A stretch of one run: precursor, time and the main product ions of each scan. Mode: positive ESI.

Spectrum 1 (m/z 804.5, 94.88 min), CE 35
strong (>30%): 787.1
medium (5-30%): 311.3 372.9 414.2 683.1

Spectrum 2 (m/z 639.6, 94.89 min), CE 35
strong (>30%): 308.5 357.8 370.7 381.4 389.3 578.8 589.6 607.0 621.4 639.4

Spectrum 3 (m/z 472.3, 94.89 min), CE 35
strong (>30%): 172.9 331.0 368.5 374.2 385.6 394.7 422.8 431.1 454.4
medium (5-30%): 185.1

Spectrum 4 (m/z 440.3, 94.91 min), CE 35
strong (>30%): 162.3 226.8 241.1 346.2 348.2 386.8 404.6 408.4 422.1 431.0

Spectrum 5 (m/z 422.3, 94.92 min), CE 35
strong (>30%): 265.1 311.1 337.2 354.7 357.3 359.4 369.6 372.5 390.5 404.0

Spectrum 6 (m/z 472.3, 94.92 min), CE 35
strong (>30%): 247.3 329.4 407.2 426.1 454.2 455.0
medium (5-30%): 176.8 322.5 422.6 453.2

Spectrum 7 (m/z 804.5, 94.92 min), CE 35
strong (>30%): 251.2 311.3 326.8 367.3 397.4 715.7 787.5
medium (5-30%): 373.2 489.3 786.9

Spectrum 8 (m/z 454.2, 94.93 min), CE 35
strong (>30%): 157.1 227.2 293.9 349.2 353.6 370.7 401.2 411.7 423.2 437.1

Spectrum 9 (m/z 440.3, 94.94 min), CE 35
strong (>30%): 409.0 422.3
medium (5-30%): 174.8 235.4 327.3 351.4 357.2 382.4 387.1 423.5

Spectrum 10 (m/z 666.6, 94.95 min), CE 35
strong (>30%): 520.5 575.6 590.4 648.5

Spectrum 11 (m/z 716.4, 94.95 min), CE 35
strong (>30%): 699.2
medium (5-30%): 329.3 330.9 399.0 450.6 505.5 527.4 595.3 612.3 630.0

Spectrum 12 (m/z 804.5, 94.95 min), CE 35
strong (>30%): 787.4
medium (5-30%): 568.3 683.0 684.4 695.5 759.7 786.6
weak (<5%): 788.4

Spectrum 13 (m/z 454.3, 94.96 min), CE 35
strong (>30%): 257.1 363.9 436.3
medium (5-30%): 135.1 291.3 332.2 365.3 366.5 418.7 437.3

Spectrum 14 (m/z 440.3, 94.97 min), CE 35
strong (>30%): 422.4
medium (5-30%): 214.4 219.0 353.2 391.3 393.8 404.6 409.3 423.5 425.5

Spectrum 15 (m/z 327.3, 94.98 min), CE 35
strong (>30%): 297.0 310.3
medium (5-30%): 130.0 227.1 228.3 254.2 279.1 292.4
weak (<5%): 267.2

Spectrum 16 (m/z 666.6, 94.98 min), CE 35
strong (>30%): 201.7 620.0 625.5 648.6

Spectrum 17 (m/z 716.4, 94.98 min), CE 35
strong (>30%): 699.3
medium (5-30%): 311.5 415.3 450.0 479.0 585.5 595.5 611.1 673.7 697.3

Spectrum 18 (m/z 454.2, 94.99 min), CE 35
strong (>30%): 241.5 347.4 363.8 405.2 408.9 419.2 435.5
medium (5-30%): 335.4 428.1 430.7

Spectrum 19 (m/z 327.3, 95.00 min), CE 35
strong (>30%): 310.3
medium (5-30%): 131.9 267.4 279.1 297.0
weak (<5%): 112.6 172.2 311.5

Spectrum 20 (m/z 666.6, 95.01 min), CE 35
strong (>30%): 278.4 484.0 527.7 649.0

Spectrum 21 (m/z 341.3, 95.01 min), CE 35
strong (>30%): 325.3
medium (5-30%): 132.9
weak (<5%): 175.3

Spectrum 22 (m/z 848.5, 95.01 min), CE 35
strong (>30%): 831.6
medium (5-30%): 269.2 328.9 341.3 463.2 655.0

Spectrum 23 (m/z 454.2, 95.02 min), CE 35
strong (>30%): 316.2 363.9 418.9 436.3 437.4
medium (5-30%): 142.8 312.5 356.3 400.9 408.3

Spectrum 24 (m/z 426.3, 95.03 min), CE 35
strong (>30%): 154.9 224.1 243.6 328.1 347.5 381.5 395.1 398.6 407.6 408.8

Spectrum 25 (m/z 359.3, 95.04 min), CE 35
strong (>30%): 251.3 341.3
medium (5-30%): 265.3
weak (<5%): 247.1

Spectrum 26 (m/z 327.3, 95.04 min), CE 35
strong (>30%): 310.2
medium (5-30%): 129.8 228.4 250.4 292.0 297.1 310.9
weak (<5%): 144.2 200.4

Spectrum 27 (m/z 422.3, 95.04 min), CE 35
strong (>30%): 233.1 262.2 265.5 267.2 281.0 322.6 355.4 386.9 397.1 404.3

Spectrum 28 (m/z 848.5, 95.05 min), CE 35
strong (>30%): 245.2 831.2
medium (5-30%): 311.4 445.6 594.9 727.2

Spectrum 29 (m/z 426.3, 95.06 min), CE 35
strong (>30%): 209.3 228.4 281.4 390.0 395.3 408.1
medium (5-30%): 265.5 309.3 380.0 391.2

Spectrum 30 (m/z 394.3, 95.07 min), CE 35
strong (>30%): 205.3 358.2 377.4

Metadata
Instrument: LTQ-FT (Thermo Fisher Scientific)
Run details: blank injection
Dataset: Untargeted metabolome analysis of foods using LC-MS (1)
